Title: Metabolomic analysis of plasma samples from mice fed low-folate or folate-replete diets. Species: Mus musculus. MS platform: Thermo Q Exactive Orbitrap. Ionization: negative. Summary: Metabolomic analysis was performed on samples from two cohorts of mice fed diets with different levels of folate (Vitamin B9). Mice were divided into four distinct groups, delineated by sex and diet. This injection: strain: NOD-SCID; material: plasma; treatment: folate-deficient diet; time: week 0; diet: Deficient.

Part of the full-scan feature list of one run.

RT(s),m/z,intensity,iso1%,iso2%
847,369.199,1.3e6,12,-
847,195.087,9.1e5,-,-
849,183.113,1.3e6,-,-
853,154.948,7.2e5,-,-
854,94.981,3.4e6,-,-
859,172.958,1.4e6,-,-
871,94.981,3.2e6,-,-
882,94.981,3.2e6,-,-
885,172.958,1.7e6,-,-
896,172.958,2.0e6,-,-
896,154.948,9.9e5,-,-
904,94.981,3.3e6,-,-
904,172.958,2.2e6,-,-
917,112.937,6.7e5,-,-
928,172.958,2.5e6,-,-
933,94.981,3.3e6,-,-
937,172.958,2.6e6,-,-
937,154.948,1.3e6,-,-
938,94.981,3.3e6,-,-
947,172.958,2.7e6,-,-
947,238.892,7.8e5,-,-
963,94.981,3.3e6,-,-
967,94.981,3.4e6,-,-
967,172.958,3.1e6,-,-
967,154.948,1.5e6,-,-
972,172.958,3.0e6,-,-
973,94.981,3.4e6,-,-
994,172.958,3.1e6,-,-
996,94.981,3.4e6,-,-
999,172.958,3.1e6,-,-
1000,94.981,3.3e6,-,-
1000,154.948,1.5e6,-,-
1000,232.925,8.2e5,-,-
1006,166.055,1.3e6,-,-
1013,172.958,3.1e6,-,-
1018,94.981,3.3e6,-,-
1064,166.958,1.3e6,-,-
1073,96.988,2.0e6,-,-
1073,665.781,1.3e6,12,-
1073,348.388,1.3e6,47,-
1073,272.922,1.2e6,-,-
1073,368.385,1.0e6,66,-
1075,228.932,7.8e7,2,1
1075,162.960,7.3e7,1,1
1075,334.897,4.2e7,4,2
1075,400.869,4.2e7,5,2
1075,294.904,3.9e7,-,-
1075,440.861,1.8e7,5,3
1075,347.887,1.3e7,-,-
1075,506.833,1.1e7,6,4
1075,367.883,1.0e7,6,-
1075,312.915,9.8e6,5,2
1075,612.800,9.1e6,7,3
1075,824.730,5.6e6,12,5
1075,546.825,5.5e6,7,4
1075,184.968,4.3e6,-,-
1075,94.981,3.0e6,-,-
1075,930.694,2.6e6,12,-
1075,202.953,1.3e6,-,-
1075,314.900,1.3e6,-,-
1075,579.812,1.3e6,12,-
1075,771.748,9.8e5,-,-
1075,652.792,9.1e5,-,-
1075,204.971,8.7e5,-,-
1075,453.851,8.4e5,-,-
1076,268.925,1.4e7,-,-
1076,166.958,5.8e6,2,2
1076,718.765,3.4e6,8,-
1076,559.816,1.7e6,-,-
1076,685.779,1.3e6,-,-
1076,632.795,1.2e6,13,-
1076,484.851,7.0e5,-,-
1076,270.943,6.9e5,-,-
1076,844.728,6.6e5,-,-
1077,188.940,4.1e7,3,1
1077,122.968,3.6e7,1,1
1077,206.950,1.3e7,2,-
1077,100.986,9.2e6,-,-
1077,144.976,1.2e6,-,-
1077,246.943,1.1e6,-,-
1077,738.760,1.1e6,20,-
1077,145.984,1.1e6,-,-
1077,791.744,1.0e6,12,-
1077,401.370,9.1e5,-,-
1077,877.713,6.2e5,26,-
1077,228.920,5.8e5,-,-
1077,228.923,5.7e5,-,-
1078,140.978,1.2e7,1,2
1078,295.907,1.4e6,-,-
1078,296.908,6.7e5,17,-
1078,82.975,6.5e5,-,-
1080,80.012,1.2e6,-,-
1086,146.987,6.3e5,-,-
1087,94.981,3.2e6,-,-
1092,318.923,6.8e5,-,-
1093,212.959,1.4e6,-,-
1093,384.895,6.0e5,6,-
1094,146.987,1.5e6,-,-
1097,244.906,1.2e6,-,-
1097,310.878,6.5e5,4,-
